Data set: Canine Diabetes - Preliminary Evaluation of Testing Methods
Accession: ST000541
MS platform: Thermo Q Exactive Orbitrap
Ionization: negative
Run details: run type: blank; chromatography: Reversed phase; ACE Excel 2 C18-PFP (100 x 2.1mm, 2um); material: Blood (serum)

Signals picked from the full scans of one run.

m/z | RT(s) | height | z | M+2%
258.9150 | 93 | 3.3e4 | - | -
188.9129 | 94 | 2.6e5 | - | -
312.8952 | 94 | 3.9e4 | - | -
308.9151 | 94 | 3.5e4 | - | -
310.9317 | 95 | 3.2e4 | - | -
304.9146 | 95 | 5.6e4 | - | -
84.0087 | 95 | 5.1e4 | - | -
330.9233 | 95 | 4.3e4 | - | -
100.9879 | 96 | 1.3e5 | - | -
246.9450 | 96 | 4.5e4 | - | -
121.0296 | 97 | 5.5e4 | - | -
263.9391 | 97 | 3.3e4 | - | -
89.0749 | 97 | 1.7e5 | - | -
219.9492 | 97 | 3.2e4 | - | -
88.8991 | 98 | 1.5e5 | - | -
88.9013 | 98 | 7.8e4 | - | -
231.9315 | 98 | 4.2e4 | - | -
328.9077 | 99 | 4.2e4 | - | -
157.9787 | 99 | 3.4e4 | - | -
89.0772 | 99 | 5.9e4 | - | -
116.0352 | 99 | 3.3e4 | - | -
113.0242 | 99 | 3.4e4 | - | -
92.0066 | 100 | 1.6e5 | - | -
100.9879 | 100 | 1.2e5 | - | -
115.0036 | 101 | 4.7e4 | - | -
144.9448 | 102 | 3.9e4 | - | -
100.9879 | 103 | 1.3e5 | - | -
89.0749 | 105 | 1.1e5 | - | -
144.9229 | 105 | 7.7e4 | - | -
92.9743 | 105 | 5.9e4 | - | -
89.0107 | 105 | 1.8e5 | - | -
374.9123 | 106 | 4.9e4 | - | -
199.0224 | 106 | 3.4e4 | - | -
131.0350 | 107 | 1.0e5 | - | -
167.0210 | 107 | 1.5e5 | - | -
257.0164 | 107 | 3.0e4 | - | -
87.0450 | 107 | 1.1e5 | - | -
196.0226 | 107 | 1.0e5 | - | -
240.0125 | 107 | 5.4e4 | - | -
257.9932 | 108 | 3.9e4 | - | -
307.9289 | 108 | 9.0e4 | - | -
88.8994 | 108 | 7.5e4 | - | -
88.9009 | 110 | 6.7e4 | - | -
302.8982 | 110 | 3.7e4 | - | -
256.9010 | 110 | 3.9e4 | - | -
208.9374 | 110 | 6.9e4 | - | -
89.0421 | 111 | 7.6e4 | - | -
93.0076 | 112 | 9.0e4 | - | -
100.9879 | 112 | 1.3e5 | - | -
436.9594 | 112 | 1.0e5 | - | -
300.0167 | 112 | 4.9e4 | - | -
193.0245 | 112 | 3.7e4 | - | -
296.9640 | 112 | 1.0e5 | - | -
302.9967 | 112 | 4.3e4 | - | -
92.0067 | 112 | 1.7e5 | - | -
276.9806 | 113 | 5.1e4 | - | -
310.0205 | 113 | 4.9e4 | - | -
416.0650 | 113 | 4.8e4 | - | -
449.0058 | 113 | 4.2e4 | - | -
134.0361 | 113 | 2.0e5 | - | -
301.0133 | 113 | 1.9e5 | - | -
254.9987 | 113 | 1.9e5 | - | -
89.0237 | 113 | 1.8e5 | - | -
287.0089 | 113 | 1.6e5 | - | -
439.0506 | 113 | 1.3e5 | - | -
420.9945 | 113 | 1.2e5 | - | -
295.0073 | 113 | 8.7e4 | - | -
827.2570 | 113 | 7.0e4 | - | -
455.0160 | 113 | 6.9e4 | - | -
348.9795 | 113 | 6.8e4 | - | -
256.9958 | 113 | 6.7e4 | - | -
84.0087 | 113 | 5.9e4 | - | -
529.0461 | 113 | 5.6e4 | - | -
310.9932 | 113 | 5.3e4 | - | -
258.9677 | 113 | 5.2e4 | - | -
411.0488 | 113 | 5.1e4 | - | -
152.0468 | 113 | 4.1e4 | - | -
196.7507 | 113 | 3.9e4 | - | -
637.0967 | 113 | 3.4e4 | - | -
419.0452 | 113 | 3.3e4 | - | -
433.0338 | 113 | 1.6e5 | - | -
523.0291 | 113 | 9.6e4 | - | -
631.0806 | 113 | 5.6e4 | - | -
115.0221 | 113 | 4.5e4 | - | -
270.9630 | 113 | 4.4e4 | - | -
311.0215 | 113 | 4.3e4 | - | -
442.9752 | 113 | 3.7e4 | - | -
225.0315 | 113 | 2.2e5 | - | -
223.0363 | 113 | 2.1e5 | - | -
89.0423 | 113 | 1.6e5 | - | -
340.9542 | 113 | 1.2e5 | - | -
337.0116 | 113 | 7.4e4 | - | -
316.9875 | 113 | 6.5e4 | - | -
330.9523 | 113 | 6.4e4 | - | -
224.0351 | 113 | 5.1e4 | - | -
308.0139 | 113 | 4.9e4 | - | -
115.0401 | 113 | 3.7e4 | - | -
545.0103 | 113 | 3.4e4 | - | -
324.9819 | 113 | 2.3e5 | - | -
241.0040 | 113 | 2.1e5 | - | -
